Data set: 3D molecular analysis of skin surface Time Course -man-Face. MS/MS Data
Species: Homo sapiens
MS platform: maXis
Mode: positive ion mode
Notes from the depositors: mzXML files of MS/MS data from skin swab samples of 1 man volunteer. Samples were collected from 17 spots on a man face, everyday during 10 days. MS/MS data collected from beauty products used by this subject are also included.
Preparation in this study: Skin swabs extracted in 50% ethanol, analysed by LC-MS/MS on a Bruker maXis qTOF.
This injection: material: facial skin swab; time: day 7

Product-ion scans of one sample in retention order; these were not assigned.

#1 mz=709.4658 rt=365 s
strong (>30%): 709.473 706.916
medium (5-30%): 698.927 372.319 365.225 671.891 676.361 371.172 597.979 327.196 159.109 569.314 707.396 153.022 367.225 301.957 385.225 575.118 686.314 317.377 109.106 136.890

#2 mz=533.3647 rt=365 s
strong (>30%): 533.368
medium (5-30%): 251.960 406.215 363.117 510.290 319.220 367.099 513.948 497.335 531.348 419.120 365.134 487.148 268.970 425.132 506.740 331.172 460.293 502.997 513.334 503.274 243.907

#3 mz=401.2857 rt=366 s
strong (>30%): 401.285 358.159
medium (5-30%): 399.368 331.067 398.323 313.204 359.169 379.070 389.244 399.307 245.229 357.155 285.918 257.216 376.162 360.158 200.069 341.262 385.311 399.218 355.077 161.058

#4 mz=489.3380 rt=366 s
strong (>30%): 489.340
medium (5-30%): 301.204 371.237 406.183 235.134 302.010 335.266 388.149 401.173 448.731 487.377 402.170 487.794 409.862 470.102 422.207 245.070 420.176 264.927 416.387 473.764 487.304

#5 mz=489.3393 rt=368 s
strong (>30%): 489.338
medium (5-30%): 401.173 125.093 365.150 424.205 253.831 324.193 424.176 316.042 465.277 344.827 225.219 429.155 441.120 288.921 321.062 390.851 260.103 437.172 269.969 442.184 215.055

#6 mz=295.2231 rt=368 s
strong (>30%): 295.223 221.123 293.210
medium (5-30%): 257.245 255.232 166.062 277.215 275.122 181.164 219.212 186.221 203.124 223.121 225.147 232.915 277.238 111.120 237.223 121.064 219.139 222.153 145.068

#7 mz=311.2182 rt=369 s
strong (>30%): 311.220
medium (5-30%): 225.213 309.183 237.104 253.226 251.190 292.982 291.179 293.172 309.254

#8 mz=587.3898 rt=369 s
strong (>30%): 299.164
medium (5-30%): 311.211 569.001 539.290 315.138 315.173 295.231 311.205 217.068 313.176 301.173 317.196 308.173 482.328 407.131 585.330 311.242 312.208 501.151 327.171 505.317 220.938

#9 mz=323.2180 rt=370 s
strong (>30%): 323.218
medium (5-30%): 104.974 234.897 233.188 307.151 266.144 282.292 163.141 111.116 321.243 293.207 321.203 191.179 245.080 142.935 171.964
weak (<5%): 238.157 196.145 320.299

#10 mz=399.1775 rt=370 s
strong (>30%): 399.177
medium (5-30%): 283.262 397.285 240.240 142.942 209.909
weak (<5%): 318.095 186.127 231.938 173.078 330.763 239.245 144.939 281.948 262.917 284.215 120.084 275.191 330.217 312.191 197.192 315.699

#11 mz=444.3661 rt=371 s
strong (>30%): 444.369
medium (5-30%): 119.085 400.189 387.123 102.868 442.802 149.092 441.275 333.200 429.242 221.136 262.788 442.283 401.181 412.259 335.187 161.147 273.020 129.080 303.298 131.112 338.170

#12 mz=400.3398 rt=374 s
strong (>30%): 400.341
medium (5-30%): 341.271 319.690
weak (<5%): 398.661 288.924 296.293 293.192 297.300 317.129 307.244 251.130 271.161 317.188 357.199 353.690 394.357 280.115 390.293 275.151 397.220 352.366 394.993

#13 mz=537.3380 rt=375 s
strong (>30%): 537.337
medium (5-30%): 199.094 465.251 399.180 142.060 507.789 534.788 264.173 236.127 426.006 515.275 169.077 139.111 385.194 228.907 289.063 155.068 333.141 494.140 171.065 535.069 535.322

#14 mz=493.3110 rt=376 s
strong (>30%): 346.747 259.131 209.162 486.300 490.369 383.169 491.193 462.285 398.184 339.151 490.739 487.284 167.020 275.207 344.213 384.163 265.248 192.079 467.852 266.173 240.987 365.136

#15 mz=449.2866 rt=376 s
strong (>30%): 449.287 445.049 110.067 417.675 368.225 421.176 299.128 447.311 311.206 401.160 149.060 218.984 315.183 368.259 418.257 446.280 371.152
medium (5-30%): 442.182 431.297 407.170

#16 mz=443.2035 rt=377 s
strong (>30%): 443.201
medium (5-30%): 232.101 319.219 350.128 394.879 272.063 375.166
weak (<5%): 142.937 268.262 197.851 271.243 361.235 374.296 148.172 364.241 339.254 127.143 320.231 373.164 419.222 363.315 438.169

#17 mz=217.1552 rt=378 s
strong (>30%): 217.156 214.851 203.138 158.961 215.034
medium (5-30%): 177.030 200.929 133.928

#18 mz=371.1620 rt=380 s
strong (>30%): 371.160
medium (5-30%): 369.351 335.300 320.313 257.159 319.299 124.016 201.169 107.085 175.147 137.137 212.796 280.259 353.268 227.200 126.077 369.254 324.330 303.877 337.300 257.858 303.187

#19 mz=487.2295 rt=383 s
strong (>30%): 487.230
medium (5-30%): 142.937 407.336 339.258 451.255 424.179 234.161 288.927 302.241 227.202 411.345 355.346 383.141 402.800 451.244 107.006 203.061 231.171 330.237 383.275 419.177 297.749

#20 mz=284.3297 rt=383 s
strong (>30%): 284.330
medium (5-30%): 231.213 282.157 187.124 249.221 137.858 205.037 268.232 247.247 280.332 189.166 183.149 125.135 243.229 267.229 246.230
weak (<5%): 109.100 257.931 239.232 211.216 276.016 282.348

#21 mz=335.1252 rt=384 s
strong (>30%): 335.126
medium (5-30%): 333.330 332.335 78.042 333.152 295.175 313.161 289.764 315.236 309.975 301.888 111.050 102.088 94.059 251.136 237.858 221.154

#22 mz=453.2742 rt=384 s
strong (>30%): 453.275
medium (5-30%): 339.156 227.198 451.754 136.927 413.735 300.058 351.134 409.450 283.181 371.164 451.242 311.192 384.182 323.348 387.157 288.116 333.145 359.266 450.279 369.170 344.169

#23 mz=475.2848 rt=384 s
strong (>30%): 475.285 473.271
medium (5-30%): 339.157 361.057 102.074 175.034 338.188 155.065 288.116 473.170 404.112 343.221 438.281 241.132 357.172 236.145 473.344 411.208 471.514 113.961 434.133 451.158

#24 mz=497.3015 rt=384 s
strong (>30%): 497.299 495.286
medium (5-30%): 451.242 160.987 283.808 494.202 111.052 415.222 495.782 384.850 371.167 430.904 438.156 396.133 236.150 339.202 406.307 226.950 227.194 335.135 326.285 495.202

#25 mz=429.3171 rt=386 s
strong (>30%): 429.315 427.354 426.363
medium (5-30%): 331.212 372.212 231.087 426.290 226.945 309.289 291.246 282.844 394.926 157.084 410.361 427.211 424.241 389.153 427.289 267.252 397.232 400.794 321.243

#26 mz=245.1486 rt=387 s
strong (>30%): 245.150
medium (5-30%): 202.191 135.051 220.193 201.188 100.081 243.142 203.192 172.989 219.172 227.197 138.167
weak (<5%): 173.148

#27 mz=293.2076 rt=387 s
strong (>30%): 293.210
medium (5-30%): 291.187 245.145 226.959 166.093 131.084 207.143 264.186 191.168 229.187 291.060 106.955 257.111 277.218 288.951 217.197 245.239 148.890
weak (<5%): 207.986 257.190

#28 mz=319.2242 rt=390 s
strong (>30%): 319.225 301.213
medium (5-30%): 317.215 302.205 105.067 135.121 302.225 317.328 174.224 286.224 295.761 247.078 205.968 278.217 299.290 302.212 305.130
weak (<5%): 316.842 105.139 317.275

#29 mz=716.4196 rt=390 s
strong (>30%): 716.419
medium (5-30%): 650.372 611.685 713.404 127.122 395.405 593.593 705.410 362.939 504.324 694.688 714.754 650.875 714.403 713.902 413.140 581.364 669.731 255.229 602.822 670.411 680.887

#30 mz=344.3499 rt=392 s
strong (>30%): 344.353 326.342
medium (5-30%): 240.234 327.338 287.205 308.335 103.051 120.030 309.338 299.194 115.026 233.851 286.713 342.274 328.273 271.102 342.333 204.095 253.739 303.152 327.235 121.096

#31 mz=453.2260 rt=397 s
strong (>30%): 453.227 402.263
medium (5-30%): 402.777 444.370 387.189 243.137 315.201 435.349 107.081 433.392 338.236 409.182 431.240 325.241 231.187 385.183 414.197 289.148 352.176 369.257 137.074 417.314

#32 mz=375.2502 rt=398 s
strong (>30%): 375.252
medium (5-30%): 336.222 199.088 321.176 261.244 373.357 262.223 333.280 189.819 331.303 315.190 283.139 132.169 187.106 372.992

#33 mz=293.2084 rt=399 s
strong (>30%): 293.208
medium (5-30%): 276.245 291.199 220.078 291.159 252.201 176.858 155.026 122.954 212.149 238.077 278.114
weak (<5%): 226.942

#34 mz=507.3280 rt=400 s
strong (>30%): 507.328
medium (5-30%): 243.115 421.229 236.911 155.067 381.209 468.787 128.040 166.080
weak (<5%): 379.222 259.122 269.172 287.152 451.159 505.295 259.164 484.276 504.306 377.282 399.329 285.178 422.195

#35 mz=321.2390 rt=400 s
strong (>30%): 321.240
medium (5-30%): 319.226 247.163 284.248 202.971 257.220 283.256 318.222 93.074 222.907 319.146 227.200 278.174 263.165 282.125 259.209 161.126 279.187 311.154
weak (<5%): 318.318 96.130 306.255

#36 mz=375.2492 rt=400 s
strong (>30%): 375.252
medium (5-30%): 322.100 315.202 337.153 363.163 317.381 294.220 319.178 242.845 164.142 143.000 342.845 167.943 207.161 273.151 370.770
weak (<5%): 334.265 371.410 373.276 272.044 320.125

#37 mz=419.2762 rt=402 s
strong (>30%): 419.277
medium (5-30%): 193.093 308.229 302.217 127.152 417.221 114.051 417.366 417.283 285.168 353.155 371.927 319.217 325.237 307.223 363.151 317.175
weak (<5%): 257.737

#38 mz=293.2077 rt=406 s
strong (>30%): 293.209
medium (5-30%): 175.856 125.066 275.176 251.196 291.223 229.070 120.073
weak (<5%): 282.024

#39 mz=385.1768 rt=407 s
strong (>30%): 385.180 383.184 315.191
medium (5-30%): 351.093 196.233 303.210 327.167 132.998 347.222 317.209 370.359 271.160 361.215 239.223 367.137 187.024 381.145 303.300
weak (<5%): 261.710

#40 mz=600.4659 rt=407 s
strong (>30%): 600.471 598.346 597.343
medium (5-30%): 290.245 583.452 259.138 351.238 578.669 531.226 597.686 283.245 257.235 519.661 597.856 117.091 382.261 501.239 585.502 217.120 473.352 596.850 270.283

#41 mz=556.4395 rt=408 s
strong (>30%): 556.442 553.323 553.643 554.351 539.403 215.858 264.260 257.253 553.802 354.222 521.296 117.089 371.242 553.839
medium (5-30%): 554.804 133.082 309.183 317.218 553.989 283.268 231.147 489.143

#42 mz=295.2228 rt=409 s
strong (>30%): 295.223 293.213 162.940
medium (5-30%): 293.190 279.236 95.087 115.037 257.248 113.062 269.717 289.161 261.202 213.156 219.207 233.230 268.072 245.235 277.215 252.210 258.222 268.232

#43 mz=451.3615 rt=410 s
strong (>30%): 451.360 383.192 339.250 133.085 221.144 257.247 301.272 385.182 283.177 449.763 213.217 449.258 189.120
medium (5-30%): 448.752 342.237 169.204 134.075 331.338 177.110 117.093 284.201 363.315

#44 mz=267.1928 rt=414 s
strong (>30%): 267.192
medium (5-30%): 129.084 121.103 247.206 165.068 227.212 227.092 248.892

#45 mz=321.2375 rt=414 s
strong (>30%): 321.240
medium (5-30%): 319.221 283.879 141.130 147.047 319.280 302.895 213.153 169.032 257.245 319.145 300.786 207.103

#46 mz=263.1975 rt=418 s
strong (>30%): 263.198
medium (5-30%): 81.929 261.116 185.788
weak (<5%): 224.204

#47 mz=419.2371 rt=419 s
strong (>30%): 351.249 352.251
medium (5-30%): 213.110 417.297 165.058 257.088 353.264 201.107 309.229 229.094 239.159 335.223 135.054 285.186 417.212 145.018 356.225 361.209 411.988 282.817 398.347 355.940

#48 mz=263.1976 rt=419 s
strong (>30%): 263.197
medium (5-30%): 195.098 261.127 259.122 147.040 124.895 172.014 150.092 244.118 183.877 241.117 168.087 135.114
weak (<5%): 215.198 118.896 122.987 149.131

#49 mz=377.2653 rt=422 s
strong (>30%): 377.268
medium (5-30%): 211.156 309.201 335.113 255.231 213.034 375.236 319.189 356.225 375.163 200.033 259.240 234.186 358.166 269.215 338.196 374.273 238.037 307.227 315.144 235.134 279.972

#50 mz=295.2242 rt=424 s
strong (>30%): 295.225 293.212 251.200 220.985 123.071 159.981 224.845 204.838 277.238 195.131 260.325 233.179 183.144
medium (5-30%): 208.110 279.160 293.131 257.258 280.172

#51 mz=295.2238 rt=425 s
strong (>30%): 295.223 216.072
medium (5-30%): 153.128 226.960 263.181 168.149 257.188 230.222 237.076 256.269 236.093 241.105 293.158 267.083 293.281
weak (<5%): 269.276

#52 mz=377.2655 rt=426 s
strong (>30%): 377.266
medium (5-30%): 375.251 361.193 267.201 369.834 203.059 368.076 167.005 269.832 321.247 334.221 256.039 375.316 267.183 289.242 373.203 374.301 369.184 203.181 374.415 295.136 317.200

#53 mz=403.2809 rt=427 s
strong (>30%): 403.280
medium (5-30%): 401.263 400.301 401.255 386.476 370.221 401.332 373.807 124.067 370.286 147.069 358.309 387.267 361.189 305.235 349.190 400.053 333.181 401.388 363.189

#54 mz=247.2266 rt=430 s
strong (>30%): 229.215 245.231
medium (5-30%): 142.035 230.223 247.227 115.067 115.972 228.041 231.211 186.195 208.130 216.769 121.092 245.192 124.005 243.059 145.908 181.145 245.114 185.194 230.153
weak (<5%): 223.963

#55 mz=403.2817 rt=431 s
strong (>30%): 403.279
medium (5-30%): 401.260 401.308 270.250 400.329 131.091 362.289 398.871 337.233 291.769 146.069 230.219 248.190 224.073 236.880 267.177 380.815 201.143 286.163 357.232 161.055 274.178

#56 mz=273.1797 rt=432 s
strong (>30%): 273.181 230.217
medium (5-30%): 210.061 252.064 210.188 271.196 211.202 248.224 229.205 196.814

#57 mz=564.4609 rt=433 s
strong (>30%): 564.458 270.277
medium (5-30%): 430.911 561.349 560.840 150.075 191.247 288.275 561.854 562.325 212.244 222.122 325.218 351.048 237.154 294.945 270.237 495.295 226.954 250.115 436.254 359.183

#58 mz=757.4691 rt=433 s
strong (>30%): 757.468
medium (5-30%): 687.596 750.205 503.245 629.867 721.963 274.177 563.931
weak (<5%): 437.194 553.127 593.644 351.171 720.286 604.860 721.419 730.477 694.408 193.037 403.288 720.415 218.109 609.332

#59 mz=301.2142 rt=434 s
strong (>30%): 301.212 219.206 168.012 235.240 166.992 237.220
medium (5-30%): 238.223 240.224 263.193 299.183 155.988 245.076 261.179 263.145 121.103 154.137 139.108

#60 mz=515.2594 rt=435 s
strong (>30%): 515.262 435.364 513.305 142.935
medium (5-30%): 210.121 450.283 134.091 513.349 512.576 242.937 347.252 512.338 261.122 286.177 482.813 266.036 448.069 348.272 356.274 449.148 378.248 447.172

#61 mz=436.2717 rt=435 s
strong (>30%): 436.272 368.202 434.755 365.260 385.194 367.177 324.193 397.208
medium (5-30%): 233.906 323.169 362.245 393.235 416.338 365.187 337.204 323.247 434.348
weak (<5%): 347.919

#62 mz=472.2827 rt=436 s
strong (>30%): 472.279 436.271
medium (5-30%): 196.133 470.291 437.271 439.273 364.237 469.266 469.178 195.114 391.344 401.196 470.408 326.983 392.339 470.240 395.832 466.952

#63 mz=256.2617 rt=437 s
strong (>30%): 256.264 220.208 219.208
medium (5-30%): 228.140 215.020 237.220 225.108
